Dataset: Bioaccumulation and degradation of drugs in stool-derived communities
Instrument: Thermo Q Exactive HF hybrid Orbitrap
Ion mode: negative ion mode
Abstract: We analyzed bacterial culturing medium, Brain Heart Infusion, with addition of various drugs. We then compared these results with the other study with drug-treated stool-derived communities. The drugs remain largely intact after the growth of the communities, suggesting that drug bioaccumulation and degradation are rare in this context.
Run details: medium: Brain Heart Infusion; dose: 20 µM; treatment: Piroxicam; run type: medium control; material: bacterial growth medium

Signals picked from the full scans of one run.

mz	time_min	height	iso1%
333.131	2.48	2.6e5	-
488.273	2.48	2.4e5	-
409.246	2.48	2.4e5	-
131.045	2.48	2.3e5	-
224.067	2.48	2.2e5	-
444.246	2.48	2.2e5	-
170.045	2.48	2.2e5	-
657.326	2.48	1.6e5	-
260.104	2.48	1.4e5	-
118.923	2.48	1.3e5	-
71.013	2.49	1.5e6	-
143.034	2.49	1.1e6	-
129.936	2.49	5.5e5	-
187.022	2.49	5.3e5	-
226.065	2.49	4.0e5	-
252.099	2.49	2.5e5	-
174.926	2.49	2.4e5	-
464.020	2.49	1.5e5	-
113.006	2.50	8.8e5	-
99.925	2.50	4.8e5	-
266.088	2.50	2.7e5	-
261.979	2.50	1.4e5	-
269.112	2.51	5.7e5	-
860.849	2.51	5.1e5	12
758.867	2.51	4.6e5	-
690.880	2.51	4.5e5	-
622.892	2.51	2.9e5	-
289.081	2.51	2.4e5	-
326.125	2.51	1.9e5	-
657.387	2.51	1.6e5	-
281.112	2.51	1.5e5	-
248.054	2.52	1.3e6	9
792.861	2.52	9.0e5	14
316.042	2.52	8.7e5	-
267.060	2.52	6.8e5	-
384.029	2.52	3.6e5	-
335.047	2.52	3.4e5	-
452.017	2.52	2.6e5	-
523.252	2.52	1.8e5	-
894.842	2.52	1.8e5	-
403.035	2.52	1.6e5	-
520.003	2.52	1.6e5	-
289.042	2.52	1.3e5	-
724.874	2.52	1.3e6	14
184.059	2.52	5.2e5	-
826.855	2.52	3.4e5	-
337.100	2.52	2.1e5	-
84.990	2.52	1.8e5	-
759.369	2.52	1.6e5	-
212.115	2.52	1.4e5	-
793.363	2.52	1.3e5	98
112.648	2.52	1.3e5	-
62.241	2.52	1.3e5	-
228.049	2.53	2.2e5	-
657.889	2.53	2.2e5	-
215.997	2.53	1.9e5	-
367.110	2.53	1.6e5	-
691.382	2.53	1.4e5	-
323.084	2.54	6.1e5	-
102.956	2.54	2.8e5	-
391.072	2.54	2.8e5	-
156.077	2.54	2.4e5	-
353.094	2.54	1.8e5	-
132.923	2.54	1.3e6	-
160.061	2.54	1.1e6	9
116.920	2.54	9.5e5	9
101.933	2.54	9.1e5	-
173.926	2.54	8.1e5	-
473.208	2.54	6.2e5	21
113.925	2.54	5.8e5	-
145.923	2.54	5.5e5	-
98.938	2.54	5.1e5	-
299.123	2.54	4.7e5	-
285.107	2.54	3.9e5	-
370.162	2.54	3.4e5	-
671.936	2.54	2.9e5	-
117.918	2.54	2.6e5	-
142.928	2.54	2.2e5	-
739.924	2.54	2.2e5	-
543.169	2.54	2.1e5	-
102.931	2.54	2.0e5	-
495.190	2.54	1.9e5	-
326.135	2.54	1.8e5	-
489.236	2.54	1.8e5	-
133.923	2.54	1.5e5	-
807.911	2.54	1.4e5	-
331.998	2.55	1.4e6	-
399.985	2.55	1.1e6	13
467.973	2.55	6.6e5	-
603.948	2.55	4.5e5	-
535.960	2.55	4.5e5	-
475.181	2.55	4.3e5	-
223.083	2.55	3.2e5	-
297.070	2.55	2.3e5	-
360.128	2.55	1.7e5	-
287.069	2.55	1.5e5	-
372.214	2.55	1.4e5	-
227.077	2.56	1.0e6	-
201.981	2.56	4.6e5	-
483.022	2.56	4.5e5	-
